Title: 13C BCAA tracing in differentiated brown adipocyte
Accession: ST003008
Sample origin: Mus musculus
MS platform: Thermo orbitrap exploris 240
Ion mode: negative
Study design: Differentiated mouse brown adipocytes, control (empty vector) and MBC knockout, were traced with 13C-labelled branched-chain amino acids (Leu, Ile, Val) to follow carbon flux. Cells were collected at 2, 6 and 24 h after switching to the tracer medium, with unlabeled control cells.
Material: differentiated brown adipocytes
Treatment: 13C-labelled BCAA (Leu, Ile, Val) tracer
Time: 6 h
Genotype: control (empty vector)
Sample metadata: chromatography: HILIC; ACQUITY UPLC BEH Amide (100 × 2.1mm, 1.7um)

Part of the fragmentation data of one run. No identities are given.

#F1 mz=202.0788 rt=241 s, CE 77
mz: 46.8910, intensity: 3 | mz: 59.0139, intensity: 100 | mz: 61.9884, intensity: 15 | mz: 79.3171, intensity: 3 | mz: 84.7918, intensity: 4 | mz: 89.9787, intensity: 3 | mz: 97.5761, intensity: 4 | mz: 109.7247, intensity: 4 | mz: 113.8047, intensity: 4 | mz: 181.3482, intensity: 3

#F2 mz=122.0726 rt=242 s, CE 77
mz: 58.0290, intensity: 4 | mz: 61.0206, intensity: 14 | mz: 61.9884, intensity: 20 | mz: 76.0396, intensity: 100 | mz: 79.9574, intensity: 14 | mz: 94.9809, intensity: 7 | mz: 122.0726, intensity: 32

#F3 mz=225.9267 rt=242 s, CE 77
mz: 61.9884, intensity: 100 | mz: 125.9004, intensity: 3 | mz: 225.9266, intensity: 16

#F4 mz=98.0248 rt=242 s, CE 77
mz: 61.9885, intensity: 1 | mz: 98.0248, intensity: 100

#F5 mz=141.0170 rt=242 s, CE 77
mz: 59.0139, intensity: 100

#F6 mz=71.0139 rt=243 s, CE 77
mz: 41.0033, intensity: 20 | mz: 43.0190, intensity: 8 | mz: 44.9982, intensity: 4 | mz: 48.1239, intensity: 2 | mz: 49.6145, intensity: 2 | mz: 55.8988, intensity: 2 | mz: 61.4413, intensity: 3 | mz: 69.0283, intensity: 2 | mz: 71.0139, intensity: 100

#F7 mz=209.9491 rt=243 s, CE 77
mz: 61.9884, intensity: 100 | mz: 209.9491, intensity: 29

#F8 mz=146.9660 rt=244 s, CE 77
mz: 45.9935, intensity: 3 | mz: 61.9884, intensity: 100

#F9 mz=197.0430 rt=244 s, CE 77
mz: 45.9935, intensity: 3 | mz: 61.9884, intensity: 100 | mz: 76.9702, intensity: 4 | mz: 126.0564, intensity: 2 | mz: 134.8652, intensity: 8 | mz: 178.9837, intensity: 10

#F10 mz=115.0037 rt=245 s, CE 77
mz: 41.0033, intensity: 10 | mz: 43.0189, intensity: 8 | mz: 44.9982, intensity: 9 | mz: 71.0139, intensity: 100 | mz: 72.0172, intensity: 2 | mz: 87.0088, intensity: 4 | mz: 115.0038, intensity: 43

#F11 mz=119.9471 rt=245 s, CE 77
mz: 45.9935, intensity: 3 | mz: 61.9884, intensity: 100 | mz: 79.9573, intensity: 3 | mz: 119.9472, intensity: 5

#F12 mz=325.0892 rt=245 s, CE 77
mz: 61.9884, intensity: 100

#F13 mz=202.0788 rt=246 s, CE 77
mz: 59.0139, intensity: 100 | mz: 60.9252, intensity: 4 | mz: 61.9884, intensity: 30 | mz: 62.0674, intensity: 4 | mz: 79.0717, intensity: 4 | mz: 95.9621, intensity: 4 | mz: 99.0213, intensity: 4 | mz: 127.9203, intensity: 4 | mz: 137.9407, intensity: 5 | mz: 174.9921, intensity: 6

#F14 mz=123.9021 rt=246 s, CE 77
mz: 61.9883, intensity: 4 | mz: 79.9574, intensity: 3 | mz: 94.0298, intensity: 3 | mz: 123.9022, intensity: 100

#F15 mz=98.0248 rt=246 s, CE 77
mz: 61.9884, intensity: 2 | mz: 98.0248, intensity: 100

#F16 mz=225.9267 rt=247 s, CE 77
mz: 61.9883, intensity: 100 | mz: 114.0389, intensity: 2 | mz: 125.8997, intensity: 3 | mz: 140.9867, intensity: 2 | mz: 225.9267, intensity: 19

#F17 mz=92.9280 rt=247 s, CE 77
mz: 46.0608, intensity: 13 | mz: 65.0146, intensity: 13 | mz: 67.0400, intensity: 12 | mz: 81.0061, intensity: 12 | mz: 92.9280, intensity: 100

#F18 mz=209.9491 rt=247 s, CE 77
mz: 61.9884, intensity: 100 | mz: 209.9491, intensity: 30

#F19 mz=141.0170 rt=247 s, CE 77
mz: 59.0139, intensity: 100

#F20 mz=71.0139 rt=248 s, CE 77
mz: 41.0033, intensity: 19 | mz: 41.5019, intensity: 2 | mz: 42.0704, intensity: 2 | mz: 47.1637, intensity: 2 | mz: 53.0033, intensity: 3 | mz: 54.4652, intensity: 3 | mz: 62.2085, intensity: 2 | mz: 66.3321, intensity: 2 | mz: 71.0139, intensity: 100

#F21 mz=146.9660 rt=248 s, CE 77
mz: 45.9935, intensity: 3 | mz: 61.9884, intensity: 100

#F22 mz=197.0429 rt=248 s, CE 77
mz: 45.9935, intensity: 2 | mz: 61.9884, intensity: 100 | mz: 76.9702, intensity: 5 | mz: 126.0562, intensity: 3 | mz: 134.8654, intensity: 7 | mz: 178.9838, intensity: 8

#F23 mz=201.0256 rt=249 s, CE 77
mz: 59.0138, intensity: 100 | mz: 61.9883, intensity: 7 | mz: 157.0356, intensity: 7 | mz: 201.0254, intensity: 11

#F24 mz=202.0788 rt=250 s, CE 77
mz: 59.0139, intensity: 100 | mz: 61.9885, intensity: 18 | mz: 109.0031, intensity: 4 | mz: 109.0079, intensity: 3 | mz: 118.9778, intensity: 3 | mz: 162.8541, intensity: 3 | mz: 174.9927, intensity: 4

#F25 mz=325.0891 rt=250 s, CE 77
mz: 61.9884, intensity: 100

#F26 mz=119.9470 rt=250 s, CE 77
mz: 45.9935, intensity: 2 | mz: 61.9884, intensity: 100 | mz: 79.9574, intensity: 5 | mz: 119.9471, intensity: 9

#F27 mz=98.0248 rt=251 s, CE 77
mz: 71.0138, intensity: 1 | mz: 98.0248, intensity: 100

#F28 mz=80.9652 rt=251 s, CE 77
mz: 63.9624, intensity: 1 | mz: 80.9652, intensity: 100

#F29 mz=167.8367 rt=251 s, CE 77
mz: 61.9884, intensity: 10 | mz: 101.9810, intensity: 8 | mz: 132.8679, intensity: 100 | mz: 137.1824, intensity: 4 | mz: 167.8364, intensity: 24

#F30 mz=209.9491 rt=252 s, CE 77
mz: 61.9884, intensity: 100 | mz: 209.9491, intensity: 30

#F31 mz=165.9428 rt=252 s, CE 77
mz: 41.9985, intensity: 3 | mz: 45.9935, intensity: 5 | mz: 61.9884, intensity: 100 | mz: 79.9576, intensity: 3 | mz: 80.9653, intensity: 6 | mz: 85.0409, intensity: 3 | mz: 97.0409, intensity: 2 | mz: 101.9809, intensity: 30 | mz: 108.0217, intensity: 2 | mz: 136.0167, intensity: 4

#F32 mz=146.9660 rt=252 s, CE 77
mz: 45.9935, intensity: 3 | mz: 61.9884, intensity: 100

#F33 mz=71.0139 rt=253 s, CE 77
mz: 41.0033, intensity: 21 | mz: 42.2815, intensity: 3 | mz: 43.0189, intensity: 7 | mz: 43.7680, intensity: 3 | mz: 44.9982, intensity: 4 | mz: 51.7383, intensity: 3 | mz: 53.0033, intensity: 3 | mz: 57.6642, intensity: 3 | mz: 64.3310, intensity: 3 | mz: 71.0139, intensity: 100

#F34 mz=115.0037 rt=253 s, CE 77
mz: 41.0033, intensity: 14 | mz: 43.0189, intensity: 9 | mz: 44.9982, intensity: 11 | mz: 71.0139, intensity: 100 | mz: 72.0172, intensity: 2 | mz: 87.0088, intensity: 4 | mz: 115.0038, intensity: 42

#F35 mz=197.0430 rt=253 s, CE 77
mz: 45.9935, intensity: 3 | mz: 61.9884, intensity: 100 | mz: 76.9701, intensity: 5 | mz: 126.0563, intensity: 3 | mz: 134.8654, intensity: 8 | mz: 154.9479, intensity: 2 | mz: 178.9839, intensity: 13

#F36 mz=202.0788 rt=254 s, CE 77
mz: 59.0139, intensity: 100 | mz: 61.9884, intensity: 26 | mz: 74.8944, intensity: 4 | mz: 77.0035, intensity: 4 | mz: 77.9205, intensity: 4 | mz: 143.0868, intensity: 4 | mz: 144.8697, intensity: 9 | mz: 161.0127, intensity: 4

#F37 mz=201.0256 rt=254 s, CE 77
mz: 59.0138, intensity: 100 | mz: 61.9884, intensity: 10 | mz: 157.0357, intensity: 6 | mz: 159.0148, intensity: 2 | mz: 201.0255, intensity: 11

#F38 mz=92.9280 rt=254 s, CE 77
mz: 44.9323, intensity: 16 | mz: 50.0038, intensity: 18 | mz: 65.0145, intensity: 35 | mz: 80.9923, intensity: 15 | mz: 92.9280, intensity: 100

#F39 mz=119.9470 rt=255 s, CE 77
mz: 45.9936, intensity: 3 | mz: 61.9884, intensity: 100 | mz: 79.9575, intensity: 3 | mz: 119.9471, intensity: 5

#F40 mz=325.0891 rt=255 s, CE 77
mz: 61.9884, intensity: 100 | mz: 267.0735, intensity: 3

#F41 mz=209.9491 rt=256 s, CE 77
mz: 61.9884, intensity: 100 | mz: 152.9960, intensity: 2 | mz: 209.9491, intensity: 30

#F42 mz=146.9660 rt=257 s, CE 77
mz: 45.9935, intensity: 2 | mz: 61.9884, intensity: 100

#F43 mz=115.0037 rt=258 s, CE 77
mz: 41.0033, intensity: 13 | mz: 43.0189, intensity: 8 | mz: 44.9982, intensity: 10 | mz: 71.0139, intensity: 100 | mz: 87.0088, intensity: 4 | mz: 115.0038, intensity: 41

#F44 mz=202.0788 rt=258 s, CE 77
mz: 59.0139, intensity: 100 | mz: 60.9399, intensity: 3 | mz: 61.0182, intensity: 4 | mz: 61.9884, intensity: 19 | mz: 159.0334, intensity: 4 | mz: 174.0788, intensity: 3 | mz: 174.9925, intensity: 5

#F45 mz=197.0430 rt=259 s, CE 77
mz: 45.9935, intensity: 4 | mz: 61.9884, intensity: 100 | mz: 76.9702, intensity: 7 | mz: 108.0460, intensity: 2 | mz: 126.0562, intensity: 5 | mz: 134.8655, intensity: 15 | mz: 154.9477, intensity: 4 | mz: 178.9839, intensity: 15

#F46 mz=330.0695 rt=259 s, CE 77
mz: 61.9884, intensity: 100

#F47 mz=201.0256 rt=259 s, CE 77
mz: 59.0139, intensity: 100 | mz: 61.9884, intensity: 4 | mz: 157.0358, intensity: 7 | mz: 159.0148, intensity: 2 | mz: 201.0256, intensity: 12

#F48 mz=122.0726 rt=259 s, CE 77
mz: 41.9986, intensity: 5 | mz: 61.0206, intensity: 49 | mz: 61.9884, intensity: 100 | mz: 76.0396, intensity: 6 | mz: 79.9574, intensity: 50 | mz: 91.0586, intensity: 51 | mz: 94.0301, intensity: 7 | mz: 94.9809, intensity: 27 | mz: 122.0727, intensity: 30

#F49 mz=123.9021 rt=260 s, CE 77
mz: 41.9986, intensity: 5 | mz: 61.9884, intensity: 5 | mz: 79.9573, intensity: 2 | mz: 94.0299, intensity: 2 | mz: 123.9022, intensity: 100

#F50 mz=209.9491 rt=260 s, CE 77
mz: 61.9884, intensity: 100 | mz: 209.9491, intensity: 29

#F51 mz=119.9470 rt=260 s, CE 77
mz: 45.9936, intensity: 3 | mz: 61.9884, intensity: 100 | mz: 79.9575, intensity: 2 | mz: 119.9472, intensity: 6

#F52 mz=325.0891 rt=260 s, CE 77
mz: 61.9884, intensity: 100 | mz: 79.9573, intensity: 10 | mz: 124.0074, intensity: 6 | mz: 135.0314, intensity: 16 | mz: 195.0448, intensity: 4 | mz: 223.0397, intensity: 4 | mz: 267.0736, intensity: 19

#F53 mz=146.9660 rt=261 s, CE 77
mz: 45.9935, intensity: 3 | mz: 61.9884, intensity: 100

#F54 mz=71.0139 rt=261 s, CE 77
mz: 41.0033, intensity: 18 | mz: 41.9356, intensity: 4 | mz: 41.9987, intensity: 3 | mz: 42.6770, intensity: 3 | mz: 43.0188, intensity: 8 | mz: 50.0674, intensity: 4 | mz: 57.0168, intensity: 4 | mz: 60.0635, intensity: 4 | mz: 68.8407, intensity: 3 | mz: 71.0139, intensity: 100

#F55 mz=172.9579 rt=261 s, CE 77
mz: 76.9700, intensity: 24 | mz: 101.8508, intensity: 2 | mz: 154.9474, intensity: 100 | mz: 172.9582, intensity: 9

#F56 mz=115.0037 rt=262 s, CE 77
mz: 41.0033, intensity: 12 | mz: 43.0189, intensity: 7 | mz: 44.9982, intensity: 10 | mz: 71.0139, intensity: 100 | mz: 72.0173, intensity: 2 | mz: 87.0088, intensity: 3 | mz: 115.0038, intensity: 46

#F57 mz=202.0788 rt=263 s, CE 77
mz: 58.9892, intensity: 3 | mz: 59.0139, intensity: 100 | mz: 61.0180, intensity: 5 | mz: 61.9883, intensity: 26 | mz: 89.9483, intensity: 3 | mz: 159.0332, intensity: 5

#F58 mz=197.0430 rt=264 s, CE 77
mz: 48.9239, intensity: 3 | mz: 61.9884, intensity: 100 | mz: 126.0562, intensity: 3 | mz: 134.8657, intensity: 8 | mz: 178.9843, intensity: 10

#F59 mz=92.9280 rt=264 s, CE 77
mz: 65.0147, intensity: 10 | mz: 92.9281, intensity: 100

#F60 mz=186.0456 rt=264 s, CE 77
mz: 42.9997, intensity: 27 | mz: 71.0139, intensity: 6 | mz: 115.0209, intensity: 100

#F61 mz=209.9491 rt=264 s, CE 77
mz: 61.9884, intensity: 100 | mz: 209.9491, intensity: 28

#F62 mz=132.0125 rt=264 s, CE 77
mz: 41.0307, intensity: 4 | mz: 42.0033, intensity: 3 | mz: 42.9997, intensity: 2 | mz: 59.0413, intensity: 5 | mz: 86.0248, intensity: 2 | mz: 87.0362, intensity: 28 | mz: 88.9678, intensity: 2 | mz: 114.0245, intensity: 6 | mz: 115.0209, intensity: 4 | mz: 132.0126, intensity: 100

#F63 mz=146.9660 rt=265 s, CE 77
mz: 45.9935, intensity: 3 | mz: 61.9884, intensity: 100 | mz: 89.0245, intensity: 5

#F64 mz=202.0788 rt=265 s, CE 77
mz: 59.0366, intensity: 80 | mz: 64.0321, intensity: 96 | mz: 86.0048, intensity: 79 | mz: 124.9389, intensity: 100

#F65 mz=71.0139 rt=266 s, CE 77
mz: 41.0033, intensity: 24 | mz: 41.0332, intensity: 1 | mz: 42.9151, intensity: 1 | mz: 43.0190, intensity: 9 | mz: 44.9983, intensity: 5 | mz: 51.0681, intensity: 1 | mz: 71.0139, intensity: 100

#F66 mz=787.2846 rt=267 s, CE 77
mz: 119.9475, intensity: 76 | mz: 146.9661, intensity: 100 | mz: 263.7434, intensity: 67 | mz: 371.2932, intensity: 63 | mz: 518.6027, intensity: 70

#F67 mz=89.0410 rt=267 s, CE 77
mz: 41.0033, intensity: 17 | mz: 43.0189, intensity: 100 | mz: 71.0139, intensity: 4 | mz: 87.0088, intensity: 4

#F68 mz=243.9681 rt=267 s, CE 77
mz: 61.9884, intensity: 12 | mz: 65.9082, intensity: 3 | mz: 66.9949, intensity: 3 | mz: 89.0245, intensity: 25 | mz: 99.9259, intensity: 100 | mz: 115.9211, intensity: 6 | mz: 132.0127, intensity: 19 | mz: 144.9944, intensity: 6 | mz: 191.9061, intensity: 3 | mz: 192.2460, intensity: 3

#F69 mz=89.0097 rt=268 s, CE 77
mz: 396.3008, intensity: 87 | mz: 454.9051, intensity: 97 | mz: 461.0862, intensity: 97 | mz: 513.8682, intensity: 96 | mz: 770.8762, intensity: 100 | mz: 1151.8188, intensity: 95

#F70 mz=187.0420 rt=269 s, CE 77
mz: 42.9997, intensity: 15 | mz: 71.0139, intensity: 3 | mz: 115.0209, intensity: 48 | mz: 187.0420, intensity: 100

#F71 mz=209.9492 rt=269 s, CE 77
mz: 61.9884, intensity: 100 | mz: 78.9591, intensity: 3 | mz: 152.9960, intensity: 3 | mz: 209.9492, intensity: 24

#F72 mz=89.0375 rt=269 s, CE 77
mz: 41.0033, intensity: 18 | mz: 43.0190, intensity: 100 | mz: 71.0140, intensity: 3 | mz: 87.0088, intensity: 4

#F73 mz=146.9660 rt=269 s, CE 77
mz: 45.9935, intensity: 3 | mz: 61.9884, intensity: 100 | mz: 89.0245, intensity: 2

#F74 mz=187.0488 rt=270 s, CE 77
mz: 42.9997, intensity: 29 | mz: 71.0139, intensity: 6 | mz: 115.0209, intensity: 100

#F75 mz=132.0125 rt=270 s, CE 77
mz: 40.9250, intensity: 7 | mz: 42.0034, intensity: 27 | mz: 42.9998, intensity: 12 | mz: 44.9983, intensity: 14 | mz: 59.0414, intensity: 18 | mz: 87.0363, intensity: 96 | mz: 103.0313, intensity: 6 | mz: 114.0248, intensity: 25 | mz: 115.0210, intensity: 24 | mz: 132.0126, intensity: 100

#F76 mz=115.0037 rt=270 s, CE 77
mz: 41.0033, intensity: 15 | mz: 42.9997, intensity: 4 | mz: 43.0189, intensity: 8 | mz: 44.9982, intensity: 10 | mz: 71.0139, intensity: 100 | mz: 87.0088, intensity: 4 | mz: 115.0038, intensity: 44

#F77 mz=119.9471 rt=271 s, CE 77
mz: 45.9935, intensity: 3 | mz: 61.9884, intensity: 100 | mz: 79.9574, intensity: 6 | mz: 119.9474, intensity: 7

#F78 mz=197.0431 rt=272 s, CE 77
mz: 45.9935, intensity: 3 | mz: 51.0342, intensity: 2 | mz: 61.9884, intensity: 100 | mz: 76.9701, intensity: 3 | mz: 85.0411, intensity: 2 | mz: 126.0562, intensity: 4 | mz: 134.8658, intensity: 3 | mz: 153.9070, intensity: 3 | mz: 178.9840, intensity: 8

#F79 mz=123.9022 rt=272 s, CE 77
mz: 41.9986, intensity: 2 | mz: 47.0480, intensity: 1 | mz: 61.9884, intensity: 7 | mz: 75.9004, intensity: 1 | mz: 79.9574, intensity: 3 | mz: 94.0299, intensity: 3 | mz: 123.9022, intensity: 100

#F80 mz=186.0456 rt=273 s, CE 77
mz: 42.9997, intensity: 27 | mz: 71.0139, intensity: 5 | mz: 115.0209, intensity: 100

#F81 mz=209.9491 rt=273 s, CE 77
mz: 61.9884, intensity: 100 | mz: 78.9590, intensity: 4 | mz: 152.9957, intensity: 5 | mz: 209.9490, intensity: 26

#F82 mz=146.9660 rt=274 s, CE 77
mz: 45.9935, intensity: 3 | mz: 61.9884, intensity: 100

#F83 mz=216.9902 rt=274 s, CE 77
mz: 59.0139, intensity: 100 | mz: 61.9884, intensity: 41 | mz: 89.0244, intensity: 5 | mz: 117.9582, intensity: 4 | mz: 132.9819, intensity: 4 | mz: 174.9925, intensity: 29

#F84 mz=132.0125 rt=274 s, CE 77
mz: 41.0307, intensity: 5 | mz: 42.0033, intensity: 5 | mz: 42.9997, intensity: 3 | mz: 44.9982, intensity: 3 | mz: 59.0413, intensity: 4 | mz: 80.8992, intensity: 2 | mz: 87.0363, intensity: 21 | mz: 114.0247, intensity: 6 | mz: 115.0208, intensity: 4 | mz: 132.0126, intensity: 100

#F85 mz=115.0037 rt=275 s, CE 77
mz: 41.0033, intensity: 13 | mz: 43.0189, intensity: 9 | mz: 44.9982, intensity: 8 | mz: 71.0139, intensity: 100 | mz: 72.0173, intensity: 2 | mz: 87.0089, intensity: 4 | mz: 115.0038, intensity: 44

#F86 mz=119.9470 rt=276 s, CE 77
mz: 45.9935, intensity: 2 | mz: 61.9883, intensity: 100 | mz: 79.9573, intensity: 7 | mz: 119.9470, intensity: 6

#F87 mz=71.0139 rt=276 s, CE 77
mz: 41.0033, intensity: 18 | mz: 43.0189, intensity: 6 | mz: 53.3271, intensity: 3 | mz: 71.0139, intensity: 100

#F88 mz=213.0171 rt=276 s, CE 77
mz: 61.9885, intensity: 32 | mz: 78.9189, intensity: 17 | mz: 116.1544, intensity: 15 | mz: 132.0126, intensity: 100 | mz: 132.9817, intensity: 14 | mz: 153.0513, intensity: 12 | mz: 177.9032, intensity: 12 | mz: 203.2359, intensity: 11

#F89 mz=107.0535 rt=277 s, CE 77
mz: 58.0290, intensity: 4 | mz: 76.0396, intensity: 100 | mz: 107.0535, intensity: 43

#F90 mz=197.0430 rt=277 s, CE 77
mz: 45.9936, intensity: 2 | mz: 61.9884, intensity: 100 | mz: 76.9702, intensity: 3 | mz: 126.0564, intensity: 3 | mz: 134.8655, intensity: 4 | mz: 178.9838, intensity: 9

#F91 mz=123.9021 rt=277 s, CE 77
mz: 57.9984, intensity: 1 | mz: 61.9884, intensity: 6 | mz: 94.0299, intensity: 2 | mz: 98.0654, intensity: 1 | mz: 111.1094, intensity: 2 | mz: 123.9022, intensity: 100

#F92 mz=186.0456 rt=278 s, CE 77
mz: 42.9997, intensity: 14 | mz: 71.0139, intensity: 6 | mz: 115.0209, intensity: 100

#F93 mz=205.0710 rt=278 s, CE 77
mz: 61.9884, intensity: 5 | mz: 107.0536, intensity: 2 | mz: 115.0209, intensity: 100 | mz: 205.0710, intensity: 40

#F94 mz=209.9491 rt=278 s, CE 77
mz: 61.9884, intensity: 100 | mz: 78.9591, intensity: 4 | mz: 152.9958, intensity: 5 | mz: 209.9491, intensity: 28

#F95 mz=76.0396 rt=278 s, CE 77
mz: 58.0290, intensity: 5 | mz: 76.0396, intensity: 100

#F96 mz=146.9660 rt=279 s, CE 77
mz: 45.9935, intensity: 3 | mz: 61.9884, intensity: 100

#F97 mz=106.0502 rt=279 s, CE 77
mz: 58.0291, intensity: 5 | mz: 59.9966, intensity: 4 | mz: 75.0362, intensity: 24 | mz: 76.0396, intensity: 100 | mz: 106.0502, intensity: 14

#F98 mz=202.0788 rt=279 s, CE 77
mz: 59.0139, intensity: 100 | mz: 61.9884, intensity: 21 | mz: 64.8861, intensity: 3 | mz: 74.0230, intensity: 2 | mz: 114.0246, intensity: 6 | mz: 134.0480, intensity: 3 | mz: 159.0333, intensity: 6 | mz: 161.0129, intensity: 3 | mz: 165.0986, intensity: 2 | mz: 174.9929, intensity: 3

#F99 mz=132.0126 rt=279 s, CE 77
mz: 41.0308, intensity: 7 | mz: 42.9997, intensity: 6 | mz: 44.9983, intensity: 8 | mz: 59.0414, intensity: 8 | mz: 87.0361, intensity: 56 | mz: 106.1048, intensity: 5 | mz: 132.0125, intensity: 100

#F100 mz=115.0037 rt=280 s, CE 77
mz: 41.0033, intensity: 10 | mz: 43.0189, intensity: 9 | mz: 44.9982, intensity: 9 | mz: 71.0139, intensity: 100 | mz: 72.0173, intensity: 2 | mz: 87.0088, intensity: 3 | mz: 115.0038, intensity: 45
